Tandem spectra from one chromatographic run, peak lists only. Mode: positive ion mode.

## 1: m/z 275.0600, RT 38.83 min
229.050:24 247.060:13 257.081:100 258.084:4 259.060:2

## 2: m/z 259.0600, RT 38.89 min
231.065:10 259.060:100

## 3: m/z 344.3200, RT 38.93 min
60.045:80 88.076:100 255.174:12 282.279:75 300.290:98 309.221:18 325.107:19 326.111:29 327.232:27 344.316:69

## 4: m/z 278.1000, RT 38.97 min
57.071:3 133.050:4 149.023:26 157.050:100 158.053:11 171.138:3 203.091:3 243.065:7 259.087:5 261.076:40

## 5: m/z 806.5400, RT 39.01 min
151.039:2 179.070:2 241.180:3 259.060:7 287.055:6 379.081:2 395.077:2 531.090:2 693.488:14 806.536:100

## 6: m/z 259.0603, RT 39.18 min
231.065:10 259.060:100

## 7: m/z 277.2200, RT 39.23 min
133.050:3 157.049:100 158.053:5 203.091:4 217.195:2 258.084:14 259.060:4 259.087:4 261.076:9 277.216:15

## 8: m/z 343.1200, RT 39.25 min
255.102:7 282.089:16 283.097:11 297.112:8 311.091:22 315.123:10 325.107:100 326.111:6 328.094:7 343.118:34

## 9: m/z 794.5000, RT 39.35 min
151.039:4 259.060:29 260.064:6 271.060:14 273.076:14 287.055:7 395.077:6 517.113:12 531.129:5 794.500:100

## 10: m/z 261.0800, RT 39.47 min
108.057:6 123.044:5 176.152:4 177.091:9 215.070:21 233.081:8 233.154:12 242.198:12 243.065:100 244.069:4

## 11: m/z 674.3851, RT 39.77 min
241.180:8 285.206:6 326.133:20 327.141:15 342.128:9 344.144:100 345.151:27 443.188:12 620.353:8 638.364:9

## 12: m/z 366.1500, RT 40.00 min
165.971:7 188.985:14 232.091:19 328.112:10 329.140:7 330.125:16 331.135:51 347.150:12 348.138:15 349.146:100

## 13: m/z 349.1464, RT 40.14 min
201.021:5 278.022:9 283.114:6 303.101:6 329.120:10 330.043:6 331.046:4 331.135:84 347.130:4 349.146:100

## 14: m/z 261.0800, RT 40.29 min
108.057:5 109.065:4 123.044:8 176.152:5 187.075:4 215.070:25 233.081:11 242.198:18 243.065:100 244.069:4

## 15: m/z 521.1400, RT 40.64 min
151.039:6 259.060:99 260.064:100 261.065:17 274.079:6 296.100:7 300.095:6 314.074:7 325.106:6 464.142:12

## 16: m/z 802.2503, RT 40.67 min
114.128:4 205.101:3 221.096:4 249.091:16 259.060:100 260.063:4 267.101:22 273.076:24 463.139:2

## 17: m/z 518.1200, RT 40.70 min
259.060:100 271.060:7 273.076:6 295.097:7 299.091:7 313.071:9 393.060:30 394.066:22 463.139:11 518.118:25

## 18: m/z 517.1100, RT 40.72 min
259.060:8 271.060:16 365.066:12 378.073:3 379.081:8 393.060:100 394.068:47 395.072:5 499.103:4 517.113:99

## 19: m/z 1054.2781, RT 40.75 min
259.060:100 260.064:4 273.076:17 295.097:3 299.092:4 313.071:3 325.107:5 463.139:28 491.134:11 519.129:8

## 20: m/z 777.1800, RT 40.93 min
114.128:18 151.039:13 259.060:100 260.064:10 271.060:44 299.233:12 367.078:12 513.118:15 517.113:17 531.129:11

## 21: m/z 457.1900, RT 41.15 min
213.128:32 231.138:43 305.117:100 321.149:43 361.180:26 365.175:25 379.191:26 389.175:50 407.186:51 439.176:26

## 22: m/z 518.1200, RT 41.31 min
243.065:15 259.060:100 260.068:13 261.076:23 379.081:11 393.060:53 394.067:45 395.073:14 473.123:18 518.116:67

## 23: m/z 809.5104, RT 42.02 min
259.060:5 275.055:3 287.055:2 545.107:2 546.111:2 749.478:100 750.481:9 809.519:16

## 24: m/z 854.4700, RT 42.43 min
341.091:77 370.093:18 438.193:26 482.206:100 511.208:25 579.222:42 761.413:34 762.420:82 780.431:70 792.429:17

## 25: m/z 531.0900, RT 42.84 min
170.060:8 247.144:5 301.216:26 302.219:6 334.155:6 379.045:14 393.060:6 407.040:100 408.047:29 531.092:58

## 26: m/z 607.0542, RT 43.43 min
321.006:12 330.990:30 347.992:20 349.000:100 350.008:24 358.985:12 367.011:27 427.011:10 454.034:10 455.041:10

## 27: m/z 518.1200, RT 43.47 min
365.066:12 366.069:5 378.073:5 379.081:10 380.085:3 393.060:100 394.067:90 395.072:26 396.078:2 518.116:89

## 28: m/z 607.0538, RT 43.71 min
302.995:11 317.011:11 321.006:11 330.990:32 331.998:14 347.992:20 349.000:100 350.008:19 358.985:13 367.011:19

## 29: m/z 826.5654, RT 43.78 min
114.128:44 239.103:34 298.249:44 299.233:100 316.260:25 352.187:86 370.197:41 439.365:25 440.348:46 809.538:25

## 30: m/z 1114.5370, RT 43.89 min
355.106:20 496.222:30 593.238:35 758.426:11 775.434:8 776.437:67 777.440:9 793.442:24 794.447:100 795.451:12

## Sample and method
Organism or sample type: Aspergillus nidulans
Instrument: Q Exactive
Preparation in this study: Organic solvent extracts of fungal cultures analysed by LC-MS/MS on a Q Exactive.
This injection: strain: FGSC A4; extract: organic solvent extract; genotype: rpdA knockdown
Title: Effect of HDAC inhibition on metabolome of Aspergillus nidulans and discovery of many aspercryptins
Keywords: HDAC inhibition, natural products, Secondary Metabolites, aspercryptin, fellutamide
Accession: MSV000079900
